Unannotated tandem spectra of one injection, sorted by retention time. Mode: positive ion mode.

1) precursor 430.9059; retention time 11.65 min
INTENSE at m/z 226.9503.
MODERATE at m/z 158.9613,390.3694,391.3715.
FAINT at m/z 149.0202,184.8909,227.9523,228.9604,294.9404,362.9261,429.2354,429.2673,429.3223,429.3663.

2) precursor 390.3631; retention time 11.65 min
INTENSE at m/z 390.3689.
FAINT at m/z 93.0236,129.9892,149.0178,214.0067,253.8751,305.1321,315.1638,320.8677,323.1213,350.2661,371.2094,372.2314,387.1965.

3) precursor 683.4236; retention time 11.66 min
INTENSE at m/z 683.4328.
MODERATE at m/z 158.9653.
FAINT at m/z 133.0846,150.1254,199.0944,208.1425,311.2925,385.3123,558.5281,608.5589,613.3408,639.2158,646.4574,679.5000.

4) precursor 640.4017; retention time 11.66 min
INTENSE at m/z 640.4110.
MODERATE at m/z 95.0657,177.1071,200.1010,207.1215,273.0590,283.2672,315.2062,401.9332,499.3983,508.3069,569.3159,570.3226,638.2177.

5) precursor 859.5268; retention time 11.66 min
INTENSE at m/z 494.5660,859.5396.
MODERATE at m/z 495.5682.
FAINT at m/z 226.9491,228.1540,340.3430,385.3027,405.2310,443.2994,493.5620,521.2761,579.2396,857.6667,857.7321.

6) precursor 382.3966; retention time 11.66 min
INTENSE at m/z 107.9639,158.1508,165.1679,175.9491,195.1236,243.9374,246.1085,291.0914,295.1157,314.1435,324.3282,339.1873,341.3352,342.2109.

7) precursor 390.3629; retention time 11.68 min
INTENSE at m/z 390.3680.
FAINT at m/z 111.0794,158.9620,171.1392,184.8899,254.9817,320.8624,323.1447,331.1691,332.1659,345.2534,371.2296,377.3349,388.3937.

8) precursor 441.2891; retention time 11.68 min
INTENSE at m/z 438.4994,439.5020,441.2929.
MODERATE at m/z 265.9964,375.1228,438.2356,439.2347.
FAINT at m/z 158.9615,171.0012,353.2319,363.2410,371.1537,389.2193,439.2815.

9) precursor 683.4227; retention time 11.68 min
INTENSE at m/z 162.0205,169.0884,201.0674,255.2392,270.9698,312.2921,338.3869,409.3219,463.2204,478.9588,494.5605,613.3477,679.9116,681.4158.

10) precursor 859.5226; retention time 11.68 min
INTENSE at m/z 494.5617,495.5650.
MODERATE at m/z 226.9496,252.8821,265.9557,441.2986,496.5629,857.6307.
FAINT at m/z 333.9385,391.3268,401.9431,430.9230,487.2433,488.8526.

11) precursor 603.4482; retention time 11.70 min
INTENSE at m/z 603.4553.
MODERATE at m/z 226.9468,265.9604,271.1788,430.9095,469.9141,601.2259,601.3326.
FAINT at m/z 129.9859,222.1523,227.1971,348.2314,487.2111,585.4790.

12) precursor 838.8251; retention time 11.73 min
INTENSE at m/z 226.9483,566.8895,702.8602.
MODERATE at m/z 158.9602,362.9259,430.9101,703.8656.
FAINT at m/z 159.9676,498.8949,567.8786,568.8846,771.4841,794.4741,835.5338.

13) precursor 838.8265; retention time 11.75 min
INTENSE at m/z 226.9497.
MODERATE at m/z 158.9629,362.9251,430.9148,498.9095,566.8844,634.8636,702.8592,770.8639,772.4809.
FAINT at m/z 129.9821,771.4907,773.5264,835.7208.

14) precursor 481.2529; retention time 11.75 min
INTENSE at m/z 107.0680,135.0084,212.2395,226.2124,254.2742,256.2935,289.1887,309.7800,413.2990,426.4064,438.3712,441.3012,442.3014,479.2423.

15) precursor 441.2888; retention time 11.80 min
INTENSE at m/z 229.1017,236.8728,276.1095,286.3091,314.1678,371.1586,373.1800,397.3281,400.3291,401.2536,438.2409,438.4985,439.2379,439.4883.

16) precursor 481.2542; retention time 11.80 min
INTENSE at m/z 481.2605.
FAINT at m/z 173.0826,255.2816,256.2556,257.2986,270.3094,299.3463,315.1776,377.7425,441.2976,442.2935,478.2908,478.7762,479.3603.

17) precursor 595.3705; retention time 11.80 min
INTENSE at m/z 109.1022,175.0444,226.9537,254.2937,256.1792,294.9428,362.9235,375.2091,390.1127,479.4126,524.2792,524.8217,525.2850,576.5499.

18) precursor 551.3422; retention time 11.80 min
INTENSE at m/z 183.1007,199.0941,282.9478,298.3450,300.9635,335.2906,350.9476,457.7637,463.2479,481.2645,482.2604,509.3613,549.3372,549.4449.

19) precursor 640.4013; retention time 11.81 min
INTENSE at m/z 105.0695,166.0206,175.9512,182.1485,186.0780,254.9478,305.9528,440.9426,511.3577,554.2891,573.4571,593.4467,636.9022,637.3934.

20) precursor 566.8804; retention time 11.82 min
INTENSE at m/z 158.9609,226.9504,362.9241,364.9206,430.9131.
MODERATE at m/z 159.9623,268.3085,282.3191,284.2971,294.9375,431.9096,520.5345,564.4161,565.3570.

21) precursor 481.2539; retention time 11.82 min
INTENSE at m/z 481.2600.
MODERATE at m/z 438.4546,441.3030.
FAINT at m/z 181.1825,184.1118,201.0730,226.2543,234.9405,254.2805,256.2637,258.2729,442.3042,478.5016,478.5356.

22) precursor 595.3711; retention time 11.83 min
INTENSE at m/z 137.0186,158.9633,184.0983,226.9530,255.9368,257.0748,261.2241,362.9289,377.2354,430.9531,518.1623,525.2852,539.5968,550.3112.

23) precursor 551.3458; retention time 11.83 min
INTENSE at m/z 158.9599,177.1225,194.1234,207.0895,209.0360,226.9526,232.0845,254.2802,266.8678,298.3446,464.5187,481.2593,483.2897,549.6204.

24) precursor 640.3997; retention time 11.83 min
INTENSE at m/z 51.9328,129.9866,158.9699,198.0953,226.9483,265.9614,273.0550,283.2665,331.1850,375.1916,421.1592,469.2556,569.3146,638.7042.

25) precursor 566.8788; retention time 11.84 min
INTENSE at m/z 226.9507,362.9225,430.9144,498.8981,564.6154.
MODERATE at m/z 158.9607,160.9685,197.9695,227.9553,294.9371,463.7921,526.9441,565.3354,565.3743.

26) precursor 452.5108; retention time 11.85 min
INTENSE at m/z 452.5171.
FAINT at m/z 120.9828,129.0942,166.0052,213.1832,226.9437,256.3002,336.8559,369.1575,389.4289,449.1885,449.2863,450.4078,450.4919.

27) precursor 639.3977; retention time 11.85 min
INTENSE at m/z 122.0931,124.1027,158.9615,174.0817,226.9480,233.1838,266.0688,283.2579,364.9254,389.1776,401.9287,569.3157,637.4965,637.6056.

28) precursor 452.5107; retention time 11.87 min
INTENSE at m/z 127.0379,200.2334,207.9502,229.2737,242.2798,269.9630,325.6845,362.1702,386.9763,413.2697,434.3020,436.1457,449.2455,449.3882.

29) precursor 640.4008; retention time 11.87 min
INTENSE at m/z 226.9522,253.2285,283.2635,331.1847,399.1732,504.5757,515.9731,557.1177,569.2616,569.3085,570.3151,595.4565,618.5819,637.3926.

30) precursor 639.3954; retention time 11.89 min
INTENSE at m/z 639.4043.
MODERATE at m/z 226.9497.
FAINT at m/z 153.1222,188.0785,227.9536,401.9268,553.2960,554.3148,569.3115,575.3307,592.3018,621.6926,636.4088,637.4985.

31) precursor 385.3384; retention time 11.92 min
INTENSE at m/z 97.0620,109.0603,123.0840,129.9882,137.1298,149.0992,175.1510,227.2092,259.2385,297.2439,311.2619,326.1667,383.2336,383.3193.

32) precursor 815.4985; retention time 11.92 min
INTENSE at m/z 815.5096.
MODERATE at m/z 158.9651,211.1120,226.9485,337.1387,404.9393,430.9029,434.0083,455.3100.
FAINT at m/z 213.1121,228.9496,265.9579,281.9324,559.4413.

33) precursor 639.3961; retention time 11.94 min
INTENSE at m/z 639.4048.
MODERATE at m/z 331.1820,570.3128,635.7141.
FAINT at m/z 179.0236,283.2627,323.0120,326.2215,419.8051,439.8765,486.2284,569.3174,572.3300,637.4897.

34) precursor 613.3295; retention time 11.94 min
INTENSE at m/z 129.9884,200.9510,217.0988,220.0986,243.9323,283.0435,283.3114,609.3872,609.7094,610.6436,611.2684,611.3766,611.5292,611.6341.

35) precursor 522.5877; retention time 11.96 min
INTENSE at m/z 522.5953.
FAINT at m/z 184.8892,226.9499,268.2999,270.3138,280.3249,403.4523,437.4692,451.1729,485.8038,490.3108,520.4192,520.5385,520.5793.

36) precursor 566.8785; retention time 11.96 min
INTENSE at m/z 158.9616,226.9498,362.9239,430.9069.
MODERATE at m/z 227.9540,237.1720,293.2471,294.9372,393.3187,449.3918,491.4210,498.8953,547.4648,564.3739.

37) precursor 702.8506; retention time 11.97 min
INTENSE at m/z 158.9599,226.9484,362.9220,430.9148,498.9006.
MODERATE at m/z 271.1110,294.9362,431.9104,432.9212,499.9079,566.8863,592.3788,634.8771,700.6616.

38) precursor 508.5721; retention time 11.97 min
INTENSE at m/z 508.5783.
MODERATE at m/z 451.3463.
FAINT at m/z 133.0795,181.0804,181.9868,221.0954,232.1357,298.3132,305.1378,312.3280,463.3932,470.2384,483.3765,506.5565.

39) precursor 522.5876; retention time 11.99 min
INTENSE at m/z 522.5934.
FAINT at m/z 170.9645,252.8753,270.3111,271.3183,298.3502,388.8417,434.4733,437.1533,456.8342,483.3510,519.3126,520.2690,520.5781.

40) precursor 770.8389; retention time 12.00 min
INTENSE at m/z 226.9496,362.9229,430.9095,498.8972,566.8799.
MODERATE at m/z 138.0357,158.9628,227.9584,265.9583,494.5597,565.4792,634.8767,702.8624,767.5317.

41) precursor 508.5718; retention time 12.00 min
INTENSE at m/z 508.5782.
FAINT at m/z 126.8285,144.1705,210.1127,282.3091,435.2474,438.1402,439.2198,441.2922,450.2378,465.4066,466.4933,469.3398,476.2903.

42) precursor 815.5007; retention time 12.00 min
INTENSE at m/z 815.5025.
MODERATE at m/z 136.1051,217.0998,226.9483,325.0504,627.9042.
FAINT at m/z 88.9658,227.9570,515.9650,534.5989,545.0035,561.4349,595.9673,742.2319.

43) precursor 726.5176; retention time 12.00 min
INTENSE at m/z 119.0829,184.8883,226.9520,230.1349,320.8768,362.9257,401.9134,524.8188,642.4158,685.4281,686.4468,723.4444.
MODERATE at m/z 178.1617,678.3958.

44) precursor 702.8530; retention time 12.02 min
INTENSE at m/z 226.9489,362.9232,430.9137.
MODERATE at m/z 158.9599,265.9610,566.8898.
FAINT at m/z 268.2934,401.9292,401.9574,498.9034,527.8934,569.3166,575.4066,634.8785.

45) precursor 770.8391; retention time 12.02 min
INTENSE at m/z 158.9626,226.9492,362.9273,430.9117,498.9007.
MODERATE at m/z 198.1258,294.9333,565.4838,566.8856,634.8693,673.3837,687.5682,766.9462,767.5452.

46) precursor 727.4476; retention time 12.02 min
INTENSE at m/z 685.4315,686.4330,727.4554.
MODERATE at m/z 226.9423.
FAINT at m/z 163.0357,172.0650,243.1687,253.1990,359.9449,440.8620,687.4388,702.8461,725.4649,725.6265.

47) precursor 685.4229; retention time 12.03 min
INTENSE at m/z 683.6083.
FAINT at m/z 232.1472,261.1588,361.1266,415.3909,431.0309,476.1194,494.6908,502.9972,616.2759,619.6359,665.6201,682.7991,683.8054.

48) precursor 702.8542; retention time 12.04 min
INTENSE at m/z 159.0062,227.0073,363.0171,431.0263,567.0305.
MODERATE at m/z 89.0492,257.0260,326.0369,495.3873,499.0274,569.5015,591.5391,699.5804,700.6116.

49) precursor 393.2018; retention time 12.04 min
INTENSE at m/z 159.0032,221.1289,227.0116,260.1502,325.1354,325.3113,328.3053,382.6563,390.0591,391.2849.

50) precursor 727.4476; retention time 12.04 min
INTENSE at m/z 685.6101,686.6115.
FAINT at m/z 216.9748,227.0149,352.2356,381.3646,429.4852,512.0379,685.7897,687.6204,723.6844,724.6294,725.6362,725.6986.

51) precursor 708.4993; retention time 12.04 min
INTENSE at m/z 439.3158,495.3926,496.3962,551.4691,552.4708,663.6206,664.6328.
MODERATE at m/z 227.0092,313.1657,665.6193,666.6548,704.9681,705.6997,706.6517.

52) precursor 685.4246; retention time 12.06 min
INTENSE at m/z 683.6053.
MODERATE at m/z 227.0038.
FAINT at m/z 91.0022,107.9957,362.2893,363.0193,379.2803,384.2509,431.0113,431.0630,494.7012,609.5557,664.6298,682.5668.

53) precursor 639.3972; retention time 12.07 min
INTENSE at m/z 160.0040,198.0400,200.1494,227.0106,266.0260,283.3487,363.0816,431.0296,485.9300,569.4600,626.1498,637.6607,637.6955,637.8046.

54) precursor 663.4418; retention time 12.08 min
INTENSE at m/z 439.3122,495.3875,496.3893.
MODERATE at m/z 227.0053,253.0287,363.0159,383.2378,440.3158,456.9478,499.0344,551.4660,607.5422,609.5494,661.6392.

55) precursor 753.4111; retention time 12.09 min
INTENSE at m/z 685.6067,686.6129.
MODERATE at m/z 93.0794,94.0840,227.0095,419.3589,419.8568,683.6068,687.6191,751.6954.
FAINT at m/z 422.3184,571.4192,688.6230,751.6522.

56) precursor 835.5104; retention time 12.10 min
INTENSE at m/z 173.1205,227.0074.
MODERATE at m/z 174.1214,363.0146,567.0320,685.6051.
FAINT at m/z 159.0038,178.1754,431.0193,499.0354,507.4442,635.0295,703.0426,833.6897.

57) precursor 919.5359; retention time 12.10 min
INTENSE at m/z 257.1633.
MODERATE at m/z 227.0055,257.1974,259.1427.
FAINT at m/z 158.9988,257.1235,258.1647,259.1731,261.1949,363.0185,433.1001,521.4062,915.8584,916.8646.

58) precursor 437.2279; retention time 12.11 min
INTENSE at m/z 118.9961,130.0172,157.1231,159.0038,164.0395,184.9371,237.1898,355.3492,399.3192,434.4065,435.3228,435.3613.

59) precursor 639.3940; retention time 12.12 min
INTENSE at m/z 122.1260,155.1085,309.2104,309.3504,371.2536,431.0297,473.0446,482.4057,567.0504,569.4503,591.4617,637.0523,637.5479,637.6000.

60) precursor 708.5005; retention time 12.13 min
INTENSE at m/z 495.2662,551.3287,663.4543.
MODERATE at m/z 439.2025,496.2688,552.3300,607.3915,664.4586.
FAINT at m/z 383.1410,440.2070,497.2715,553.3341,608.3947,665.4582.

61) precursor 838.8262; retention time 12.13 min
INTENSE at m/z 173.0776,226.9516.
MODERATE at m/z 174.0820,176.1418,362.9201,430.9091,498.8992,566.8878,634.8850,702.8600.
FAINT at m/z 158.9652,325.0549,771.4899,835.5545.

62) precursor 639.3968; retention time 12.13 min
INTENSE at m/z 217.0750,221.9821,226.9482,265.9601,283.2620,301.1816,302.1737,369.2298,401.9403,405.2431,509.2812,553.2941,569.3163,637.5686.

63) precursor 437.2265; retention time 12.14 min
INTENSE at m/z 90.9714,158.9679,184.8856,197.2004,252.8772,265.9654,300.9898,331.1583,334.3369,434.3091,435.2211,435.2982.

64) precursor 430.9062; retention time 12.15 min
INTENSE at m/z 227.0061.
MODERATE at m/z 159.0016,228.0088,363.0150.
FAINT at m/z 130.0189,167.0712,177.1638,295.0068,311.3618,341.2865,415.3571,419.6742,428.4959,429.2854.

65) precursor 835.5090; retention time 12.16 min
INTENSE at m/z 173.1202,227.0058.
MODERATE at m/z 295.0075,567.0362,635.0274,703.0372.
FAINT at m/z 174.1229,176.1856,177.1847,431.0194,499.0267,568.0279,685.6058,771.6774.

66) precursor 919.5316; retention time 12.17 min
INTENSE at m/z 257.1605.
MODERATE at m/z 258.1639,261.1928.
FAINT at m/z 158.9994,187.1003,202.9536,227.0063,259.1453,259.1718,260.1863,260.2795,262.1917,305.0401,323.7090.

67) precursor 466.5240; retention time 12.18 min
INTENSE at m/z 151.1758,155.1073,266.0270,271.0762,294.2474,315.2649,329.2145,383.2729,463.1980,463.3964,463.8919,464.2911,464.4163.
MODERATE at m/z 152.8865.

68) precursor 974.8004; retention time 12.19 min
INTENSE at m/z 227.0054,315.1798,431.0181.
MODERATE at m/z 159.0007,266.0233,295.0094,309.2104,316.1791,363.0169,432.0251,494.6838,703.0367,839.0339,907.0539.

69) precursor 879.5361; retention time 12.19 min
INTENSE at m/z 217.1557.
MODERATE at m/z 218.1590,227.0054,402.0362,742.0515.
FAINT at m/z 215.1800,216.1782,330.8201,373.1633,470.0338,674.0753,686.6052,745.0518,815.7158.

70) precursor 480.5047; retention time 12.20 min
INTENSE at m/z 157.1679,228.2906,261.1999,297.1935,303.9230,308.1960,411.2892,420.3778,425.7496,441.4034,442.4106,470.3405,477.3682,478.4960.

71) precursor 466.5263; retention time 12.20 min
INTENSE at m/z 227.0127,238.8881,266.0273,342.3008,381.2461,384.3033,397.3008,432.7401,448.5303,463.4067,463.5135,463.8922,464.4203,464.8939.

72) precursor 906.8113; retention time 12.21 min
INTENSE at m/z 227.0066,431.0219,635.0348.
MODERATE at m/z 159.0005,228.0138,245.1595,295.0057,363.0161,494.6800,499.0201,635.1063,703.0450,771.0558,903.8003.

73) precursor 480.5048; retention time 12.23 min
INTENSE at m/z 198.0170,209.0922,261.3230,410.2133,441.4088.
MODERATE at m/z 186.2285,243.0733,273.1576,287.2178,369.0601,429.7444,476.3010,478.2754,478.8946.

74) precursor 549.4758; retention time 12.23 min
INTENSE at m/z 481.3822,508.6696,546.4705,547.5259,547.6128.
MODERATE at m/z 227.0039,256.3207,376.0336,383.4270,409.1415,412.0377,441.4044,482.4144,547.5623.

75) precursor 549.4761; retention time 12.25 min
INTENSE at m/z 226.2451,481.2604,482.2601,508.5502,547.4620.
MODERATE at m/z 157.1007,235.0745,240.1275,262.1318,291.9807,340.1913,378.1209,394.3454,425.2161.

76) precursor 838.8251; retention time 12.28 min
INTENSE at m/z 226.9510,362.9257,566.8855,702.8524.
MODERATE at m/z 158.9606,294.9316,430.9127,498.8966,567.8834,634.8735,771.4750.
FAINT at m/z 157.9551,259.8649,599.9605.

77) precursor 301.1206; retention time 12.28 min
INTENSE at m/z 72.0299,165.0076,186.0124,240.2293,242.1272,298.2997,299.1277,299.1758,299.1966,299.2141.

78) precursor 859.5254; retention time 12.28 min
INTENSE at m/z 226.9481,340.1803,856.5605.
MODERATE at m/z 134.9968,158.9608,447.8985,449.1795,451.1732,489.3597,611.2358,649.9416,657.4476,857.5271,857.6406.

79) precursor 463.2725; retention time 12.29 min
INTENSE at m/z 158.9597,226.9509,242.2852,345.6537,393.2091,394.2071,408.4453,416.2335,421.3494,430.9091,460.4880,460.7827,461.2690,461.3857.

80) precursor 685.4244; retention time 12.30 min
INTENSE at m/z 683.4343.
MODERATE at m/z 158.9632,226.9486,401.9394.
FAINT at m/z 129.9845,223.1456,231.0549,265.9616,318.1596,599.2742,614.3555,650.9273,670.3773,682.9429.

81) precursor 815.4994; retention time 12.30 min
INTENSE at m/z 151.1315,171.0278,226.9526,243.9334,267.9779,308.8875,336.9288,362.9273,423.1946,455.3114,463.3119,529.0751,559.5059,813.7905.

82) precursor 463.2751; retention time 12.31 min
INTENSE at m/z 158.9593,214.2568,226.9516,242.2854,256.9442,282.9008,308.9400,393.2095,419.3065,421.3419,422.3388,425.7082,439.3557,452.2823.

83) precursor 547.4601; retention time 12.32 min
INTENSE at m/z 547.4665.
MODERATE at m/z 482.2618,544.5430.
FAINT at m/z 130.1566,265.1695,403.0085,430.9138,481.2606,508.5380,533.1148,543.8160,545.2716,545.3619,545.4188.

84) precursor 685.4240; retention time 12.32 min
INTENSE at m/z 683.4316.
MODERATE at m/z 226.9509.
FAINT at m/z 158.9629,178.8961,209.0356,225.2491,411.9762,462.0520,493.1089,494.5799,521.1968,566.9346,682.5200,683.7009.

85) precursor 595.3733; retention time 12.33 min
INTENSE at m/z 595.3793.
MODERATE at m/z 226.9475,362.9220,525.2868.
FAINT at m/z 94.0743,156.0744,158.9626,161.1301,240.2722,270.3054,352.9068,514.5070,538.5901,593.3726.

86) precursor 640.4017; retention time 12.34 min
INTENSE at m/z 640.4055.
MODERATE at m/z 136.1089,158.9646,179.1438,226.9491,261.2976,541.2662,560.3004,573.4029,604.8548,636.9153,638.5328.
FAINT at m/z 332.3040,601.4282.

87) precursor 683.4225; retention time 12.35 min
INTENSE at m/z 159.0005,203.2001,214.1434,242.9901,258.2023,259.8779,531.1165,613.4957,614.5955,654.5510,663.6161,680.8029,681.5541,681.5945.

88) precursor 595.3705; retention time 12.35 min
INTENSE at m/z 227.0025,525.4213,593.6154,593.7927.
MODERATE at m/z 186.1399,208.2479,257.1765,287.0703,299.2682,304.2337,311.2034,337.3479,459.2913,551.9565.

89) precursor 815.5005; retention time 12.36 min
INTENSE at m/z 201.0013,227.0090,243.1825,269.0322,293.2858,335.2562,337.2565,363.0181,515.5385,641.1297,682.0292,720.5872,813.6591,813.8625.

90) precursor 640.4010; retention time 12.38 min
INTENSE at m/z 159.0037,198.0329,228.0081,231.1504,266.0237,281.3126,337.3199,455.3980,497.5067,569.4564,570.4554,638.5234,638.5574.
MODERATE at m/z 409.4015.

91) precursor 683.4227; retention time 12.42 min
INTENSE at m/z 132.9881,226.9535,249.1025,290.1343,301.0051,327.1118,329.2392,341.0334,430.9173,431.9158,447.9099,574.8309,613.3244,680.9946.

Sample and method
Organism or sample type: Cyanobacteria
Instrument: maXis
Preparation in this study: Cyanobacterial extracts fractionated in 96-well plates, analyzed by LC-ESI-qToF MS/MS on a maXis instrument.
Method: LC-ESI-qToF MS/MS, maXis
Dataset: Cyanobacteria
